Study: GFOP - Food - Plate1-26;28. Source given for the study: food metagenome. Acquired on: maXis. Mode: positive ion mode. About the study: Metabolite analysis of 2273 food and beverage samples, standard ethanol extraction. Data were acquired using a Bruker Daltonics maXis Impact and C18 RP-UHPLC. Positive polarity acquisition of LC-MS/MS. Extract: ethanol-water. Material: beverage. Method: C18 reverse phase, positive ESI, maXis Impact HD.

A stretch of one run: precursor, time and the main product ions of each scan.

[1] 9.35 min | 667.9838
175.1349 100
622.0432 85
329.2159 84
651.4122 82
563.3868 70
117.0897 67
505.3404 66
157.1073 58
99.0785 57
621.4318 57

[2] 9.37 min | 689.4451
341.2144 100
313.2188 75
331.2302 34
231.1394 23
342.2159 21
314.2216 19
273.1872 18
332.2358 11
361.2361 9
219.1030 6

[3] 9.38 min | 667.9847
665.4271 100
294.1640 72
115.0788 71
309.1858 71
621.4203 71
447.2897 69
666.4141 67
117.0873 61
505.3370 59
327.1997 57

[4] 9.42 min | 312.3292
312.3287 100
88.0770 17
149.0616 4
310.3159 2
105.0358 2
193.1218 1

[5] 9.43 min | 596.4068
596.4055 100
593.3890 4

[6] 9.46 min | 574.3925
574.3921 100
157.1228 2
571.3831 1
553.3693 1
553.8680 1
115.0761 1
554.3676 1
572.0352 1
572.3895 1
203.0546 1

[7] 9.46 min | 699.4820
699.4812 100
355.1943 14
356.1961 3
357.2091 2
339.1977 2
117.0906 2
175.1350 2
329.2148 2
341.2151 2
697.4088 2

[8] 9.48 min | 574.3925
574.3924 100
157.1212 2
553.3719 1
571.3873 1
371.2417 1
553.8665 1
572.3868 1
572.0366 1

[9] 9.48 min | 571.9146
157.1237 100
553.3633 47
115.0786 32
553.8703 24
99.0834 18
429.2862 17
371.2394 16
353.2316 15
158.1242 14
255.1608 13

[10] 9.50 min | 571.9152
157.1238 100
215.1659 32
553.3680 28
99.0828 27
553.8725 18
371.2452 16
353.2307 15
429.2881 15
351.1978 15
115.0771 12

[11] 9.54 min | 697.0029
620.1902 100
610.2076 44
622.1866 39
680.2084 37
621.1928 29
638.1992 26
341.2134 24
639.2010 18
612.2047 18
520.1378 16

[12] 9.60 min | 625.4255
622.0339 100
623.0366 23
540.0101 11
477.9935 5
558.0229 4

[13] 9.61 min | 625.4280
622.0342 100
623.0375 24
540.0110 12
477.9939 5
558.0215 4
625.4266 3

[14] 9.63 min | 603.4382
257.1219 100
157.1206 93
601.4125 87
601.0714 80
601.3519 51
99.0807 48
258.1246 43
600.7370 42
203.0589 36
601.2849 36

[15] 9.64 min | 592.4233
157.1234 100
99.0824 24
429.2895 17
371.2447 17
117.0903 15
115.0766 14
353.2352 14
411.2732 13
158.1247 12
177.1204 12

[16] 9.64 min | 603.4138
603.4131 100
295.1712 3
157.1246 2
582.3903 1
582.8882 1
429.2849 1
583.3953 1
99.0816 1
257.1168 1
601.4019 1

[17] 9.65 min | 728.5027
728.5025 100
379.1927 13
380.1954 5
175.1360 3
117.0901 3
233.1769 2
369.2081 2
725.4073 2
363.1994 2
381.1699 1

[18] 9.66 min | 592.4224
157.1241 100
99.0827 28
429.2828 22
371.2478 22
353.2323 20
115.0765 18
215.1669 16
295.1900 12
117.0932 10
527.3583 10

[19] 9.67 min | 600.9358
157.1238 100
215.1666 27
99.0807 25
582.3998 24
582.8918 23
429.2849 21
599.4249 16
353.2343 13
371.2498 12
487.3296 12

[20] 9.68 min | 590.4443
157.1239 100
429.2869 32
215.1670 28
371.2463 22
99.0818 19
115.0761 17
117.0925 15
353.2345 15
158.1279 15
295.1899 12

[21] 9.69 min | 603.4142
603.4139 100
157.1229 2
582.3912 1
582.8898 1
429.2844 1

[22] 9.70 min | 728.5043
728.5042 100
117.0921 3
379.1903 3
175.1357 2
186.1208 1
233.1767 1
563.3825 1
313.2029 1
389.2596 1
381.1760 1

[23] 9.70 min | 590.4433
157.1241 100
371.2447 22
99.0812 21
215.1679 17
429.2870 16
411.2784 13
353.2349 13
585.4074 10
115.0780 10
158.1280 8

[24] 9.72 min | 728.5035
728.5024 100
379.1926 2
117.0926 2
175.1339 2
447.2957 2
725.4385 2
564.1669 2
313.2052 1
621.4192 1
505.3419 1

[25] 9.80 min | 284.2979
284.2985 100
266.2895 15
210.8881 8
84.0861 7
69.0730 7
228.8952 6
256.8911 6
211.8891 5
233.8999 4
116.9731 4

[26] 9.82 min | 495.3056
495.3032 100
203.0548 5
318.7979 5

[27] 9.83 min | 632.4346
632.4337 100
157.1233 3
629.4107 2
215.1664 1
371.2407 1
629.7463 1
115.0778 1
429.2877 1
99.0817 1
233.1792 1

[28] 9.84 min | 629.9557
157.1239 100
371.2424 34
115.0748 31
611.4139 30
626.4329 28
273.2085 28
429.2849 26
215.1679 24
99.0801 24
487.3328 21

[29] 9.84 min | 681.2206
681.2185 100
622.2083 97
520.1367 69
624.2037 45
623.2071 40
522.1413 40
521.1440 26
523.1375 22
365.1421 20
494.1581 19

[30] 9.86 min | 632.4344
632.4341 100
157.1235 2
561.2925 2
611.4097 1
215.1654 1
563.3062 1
99.0819 1
429.2863 1
562.3003 1
611.9120 1

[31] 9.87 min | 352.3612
352.3607 100
100.0760 26
83.0738 6

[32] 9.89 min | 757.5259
757.5240 100
117.0921 3
395.1843 2
175.1351 2
233.1765 2
186.1260 1
389.2532 1
184.0742 1
447.2960 1
505.3395 1

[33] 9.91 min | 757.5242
757.5252 100
117.0922 3
184.0762 2
389.2581 2
186.1247 2
233.1766 2
175.1321 2
215.1482 1
505.3375 1
506.3365 1

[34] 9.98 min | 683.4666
683.4674 100
311.2040 6
329.2134 5
681.2099 5
665.3987 4
157.1231 4
341.2094 3
681.4199 3
373.2495 3
327.1923 2

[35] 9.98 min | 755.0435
411.1869 100
505.3352 93
564.3859 90
117.0919 83
184.0726 78
753.4827 71
175.1325 69
752.8030 66
203.0566 59

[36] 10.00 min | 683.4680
683.4701 100
665.3896 4
157.1236 4
341.2175 4
353.1797 3
311.2040 3
329.2131 3
339.1968 3
342.2124 2
203.0544 2

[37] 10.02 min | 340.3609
340.3602 100
338.3453 20
88.0767 10
105.0326 2
163.0822 1
109.0993 1

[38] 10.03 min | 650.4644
157.1236 100
215.1677 25
337.1065 25
371.2433 24
429.2868 22
99.0808 18
295.1905 14
117.0927 14
115.0754 13
353.2320 12

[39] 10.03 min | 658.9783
157.1248 100
215.1655 31
655.9620 25
99.0804 23
206.1413 23
640.4344 20
177.1192 19
429.2892 18
655.4591 17
115.0746 15

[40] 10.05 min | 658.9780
157.1245 100
99.0827 23
344.2266 17
371.2458 16
429.2856 16
177.1177 15
215.1666 13
115.0773 12
206.1393 12
158.1282 12

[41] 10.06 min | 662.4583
662.4590 100
157.1241 6
177.1203 2
640.4282 2
429.2884 2
371.2478 2

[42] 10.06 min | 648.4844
157.1240 100
429.2855 27
371.2430 25
99.0805 22
215.1661 20
115.0775 17
337.1081 15
353.2339 14
487.3287 11
411.2726 10

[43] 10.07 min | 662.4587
662.4578 100
157.1235 5
640.4327 3
660.4487 2
99.0820 2

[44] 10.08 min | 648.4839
157.1241 100
99.0817 32
429.2866 31
371.2456 18
215.1655 17
115.0766 16
337.1057 16
487.3273 13
117.0930 12
353.2316 11

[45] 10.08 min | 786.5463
786.5449 100
117.0926 4
184.0732 3
175.1345 3
186.1250 2
439.2119 2
505.3347 2
203.0543 1
233.1754 1
157.1037 1

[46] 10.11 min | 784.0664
175.1353 100
117.0927 76
184.0740 55
233.1749 49
563.3809 45
389.2551 42
115.0771 41
244.1705 34
447.2956 30
505.3409 29

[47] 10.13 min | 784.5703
117.0927 100
184.0746 71
447.2979 57
505.3357 49
389.2518 48
175.1329 48
186.1259 43
115.0755 38
233.1766 37
563.3740 33

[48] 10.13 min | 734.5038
734.5011 100
731.4488 8
157.1258 8
732.1642 7
731.4969 6
732.4573 6
341.2193 5
313.2142 4
101.0591 4
691.4120 4

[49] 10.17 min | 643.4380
315.2347 100
640.4113 51
327.2337 23
316.2385 21
641.4180 13
271.1689 13
623.4089 12
569.3267 12
313.2159 11
193.1238 9

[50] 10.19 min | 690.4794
690.4770 100
157.1249 5
203.0569 4
99.0815 3
177.1223 3
162.9097 2
341.2100 2
688.4620 2
215.1696 2
117.0933 2

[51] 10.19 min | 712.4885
712.4897 100
157.1257 4
203.0504 3
709.4717 3
341.2147 3
389.2744 3
379.2449 3
177.1171 2
365.1086 2

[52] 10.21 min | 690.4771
690.4765 100
157.1251 3
203.0525 2
215.1688 1
99.0819 1
429.2858 1
688.1326 1
669.4520 1
371.2477 1
311.2084 1

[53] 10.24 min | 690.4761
690.4758 100
157.1233 3
311.2041 2
331.2300 1
203.0541 1
215.1669 1
99.0817 1
669.4540 1
669.9462 1
177.1171 1

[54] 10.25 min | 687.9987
157.1241 100
311.2021 32
215.1647 17
206.1437 16
429.2880 16
371.2409 15
99.0824 15
331.2321 15
684.9845 13
177.1198 13

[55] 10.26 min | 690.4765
690.4761 100
157.1234 3
215.1672 1
203.0558 1
429.2829 1
99.0822 1

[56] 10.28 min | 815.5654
815.5642 100
117.0933 2
175.1330 2
186.1258 2
389.2535 2
233.1764 1
621.4269 1
737.5040 1
284.8180 1
157.1048 1

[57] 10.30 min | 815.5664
815.5659 100
186.1254 3
117.0901 3
621.4194 2
389.2572 1
233.1768 1
175.1340 1
563.3807 1
337.1070 1
215.1488 1

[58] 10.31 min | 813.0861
117.0917 100
337.1049 80
175.1356 80
186.1241 64
115.0749 54
233.1804 53
621.4206 43
505.3418 42
157.1063 42
679.4638 42

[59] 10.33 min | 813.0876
117.0931 100
186.1285 84
621.4261 72
175.1328 64
563.3858 63
505.3392 58
233.1763 56
99.0809 53
389.2559 50
157.1090 49

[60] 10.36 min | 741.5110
741.5107 100
203.0561 7
313.2165 4
157.1258 4
739.4864 4
175.1310 3
99.0841 2

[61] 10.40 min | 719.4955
719.4969 100
203.0551 6
157.1237 5
379.2485 4
717.1506 2
337.1832 2
381.2592 2
717.4802 2
115.0749 1
716.8075 1

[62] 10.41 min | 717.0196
157.1233 100
203.0545 73
379.2510 66
371.2400 21
341.2171 20
117.0934 18
337.1781 17
215.1645 17
714.0086 16
206.1409 14

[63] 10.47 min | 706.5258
157.1236 100
99.0820 26
215.1657 22
203.0548 22
429.2841 21
371.2464 16
117.0915 12
115.0768 12
353.2343 11
177.1178 11

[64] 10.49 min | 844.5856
844.5884 100
175.1341 3
117.0923 3
233.1780 3
203.0542 2
186.1260 2
505.3367 2
447.2989 2
563.3828 2
621.4194 2

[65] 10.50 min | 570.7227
570.7246 100
203.0549 7
447.2982 5
231.0843 4
505.3375 3

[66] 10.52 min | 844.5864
844.5871 100
117.0918 4
186.1262 2
621.4208 2
157.1048 2
505.3406 2
389.2511 2
447.2961 2
175.1361 2
203.0556 1

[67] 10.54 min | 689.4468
341.2152 100
342.2171 30
313.2176 29
331.2281 21
203.0548 10
669.4130 8
687.8047 7
231.1400 7
687.4646 6
339.1982 6

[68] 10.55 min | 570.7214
570.7198 100
203.0524 10
351.1970 10
337.1113 5

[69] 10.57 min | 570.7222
570.7229 100
203.0520 7

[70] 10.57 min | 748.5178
748.5168 100
157.1237 6
203.0521 4
363.1921 3
231.0784 3
117.0947 3
417.3034 3
351.1949 3
418.3101 2
215.1686 2

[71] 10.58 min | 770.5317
770.5279 100
429.2318 9
363.1954 8
203.0566 5
99.0809 5
157.1254 4
117.0914 4
365.1069 3
177.1231 2

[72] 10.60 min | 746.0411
157.1246 100
203.0555 76
417.2983 69
215.1636 50
743.0172 35
743.5214 30
742.5180 28
439.2268 27
115.0781 27
117.0918 26

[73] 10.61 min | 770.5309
770.5284 100
157.1214 10
117.0925 7
203.0538 6
767.4769 6
491.3237 4
365.1075 3

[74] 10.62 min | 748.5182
748.5172 100
157.1228 4
439.2308 1
215.1630 1
441.2497 1
206.1420 1
203.0555 1
177.1207 1
117.0936 1
231.0850 1

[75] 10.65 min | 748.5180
748.5170 100
157.1231 5
99.0820 2
429.2841 1
206.1391 1
371.2425 1
177.1195 1
215.1660 1
115.0765 1

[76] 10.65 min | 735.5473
157.1240 100
215.1662 25
99.0819 22
371.2443 18
429.2791 16
117.0904 12
175.1345 11
411.2714 9
353.2342 9
427.2661 9

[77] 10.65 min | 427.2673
427.2671 100
305.1569 46
359.2029 21
306.1630 11
293.1555 10
371.2013 9
203.0518 6
347.2016 6
360.2065 5
344.1835 5

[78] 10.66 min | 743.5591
157.1232 100
215.1656 24
429.2833 21
115.0769 21
99.0819 19
206.1395 18
417.2982 15
175.1343 13
203.0559 13
353.2345 12

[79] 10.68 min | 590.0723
590.0698 100
587.5507 4

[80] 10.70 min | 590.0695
590.0672 100
203.0545 3
559.0251 3
587.5405 2
389.2510 2
313.2007 2

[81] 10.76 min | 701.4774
373.2736 100
351.1968 26
374.2764 22
203.0536 20
341.2133 10
365.1094 7
701.4703 4
375.2762 4
352.2067 4
190.9036 3

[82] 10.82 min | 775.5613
157.1236 100
115.0768 34
99.0803 28
215.1670 25
203.0524 20
158.1270 19
206.1407 18
371.2461 17
429.2879 16
177.1186 14

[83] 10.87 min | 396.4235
396.4239 100
144.1384 12
231.0859 3
172.1742 3
285.2955 2

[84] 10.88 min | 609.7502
609.7510 100
203.0534 14
607.4390 6
299.3090 4
389.2562 4
607.5242 3
117.0951 3
282.2823 3
351.2238 2
496.3268 2

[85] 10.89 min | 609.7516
609.7507 100
203.0547 18
607.4415 4
447.2977 3
233.1751 3
204.0578 2
505.3362 2
282.2775 2
117.0901 2
175.1321 2

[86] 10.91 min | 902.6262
902.6278 100
117.0924 5
233.1756 4
175.1343 4
795.5523 2
679.4636 2
186.1281 2
244.1646 1
737.4915 1
563.3785 1

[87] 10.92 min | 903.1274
903.1308 100
901.6198 14
117.0922 5
175.1341 3
186.1259 3
505.3351 3
679.4609 2
447.3051 2
563.3774 2
389.2508 2

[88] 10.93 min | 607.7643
203.0565 100
389.2526 36
563.3863 28
117.0944 23
605.4333 22
313.2075 21
429.2792 21
447.3018 21
175.1323 20
186.1283 18

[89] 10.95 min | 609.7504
609.7506 100
203.0542 9
117.0917 3
447.2970 2
389.2498 2
409.2737 2
438.2896 2
313.2049 2
563.3873 2
467.3027 1

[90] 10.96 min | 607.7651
203.0546 100
389.2476 22
233.1792 18
409.2701 18
447.2961 16
525.3594 16
505.3401 16
117.0937 15
313.2000 15
563.3796 14

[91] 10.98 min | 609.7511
609.7513 100
203.0543 8
438.2917 2
447.2992 2
380.2502 2
554.3738 2
563.3790 2
351.2263 2
331.2086 1
175.1367 1

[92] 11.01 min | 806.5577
806.5594 100
157.1240 7
203.0564 3
206.1404 2
177.1198 2
99.0817 2
235.1646 1
190.9026 1
429.2849 1
804.0771 1

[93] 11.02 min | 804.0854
157.1236 100
203.0534 46
215.1658 42
801.0552 38
115.0770 26
206.1379 25
190.9041 24
177.1211 24
800.5557 23
117.0918 23

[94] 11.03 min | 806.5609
806.5599 100
157.1229 5
203.0558 2
177.1202 2
206.1421 2
99.0807 1
215.1669 1
429.2873 1
117.0927 1
175.1349 1

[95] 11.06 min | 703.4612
363.2534 100
203.0554 76
363.1969 33
364.2580 24
365.1091 19
190.9036 16
701.4700 15
701.8085 12
373.2718 11
375.2859 9

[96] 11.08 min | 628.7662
628.7653 100
203.0547 6
625.4039 4
563.3784 4
626.4372 3
175.1323 3
190.9047 3
389.2596 3
351.2238 3
311.1977 2

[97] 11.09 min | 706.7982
203.0538 100
190.9041 55
363.2551 42
364.2569 26
375.2881 18
363.1972 9
663.4109 8
365.1346 8
208.9151 8
204.0576 7

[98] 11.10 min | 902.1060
902.1086 100
649.4292 5
591.3781 5
899.6162 5
359.2048 4
707.4609 4
231.0846 4
117.0923 4
475.2857 3
87.0461 3

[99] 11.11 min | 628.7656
628.7648 100
117.0924 4
389.2531 2
438.2914 2
583.3965 2
351.2236 2
505.3313 2
447.3009 2
203.0551 2
175.1356 2

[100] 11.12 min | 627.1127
624.0397 100
625.0373 17
117.0908 13
542.0229 12
389.2596 11
623.0411 10
380.2498 9
447.2932 8
496.8518 7
313.2026 7
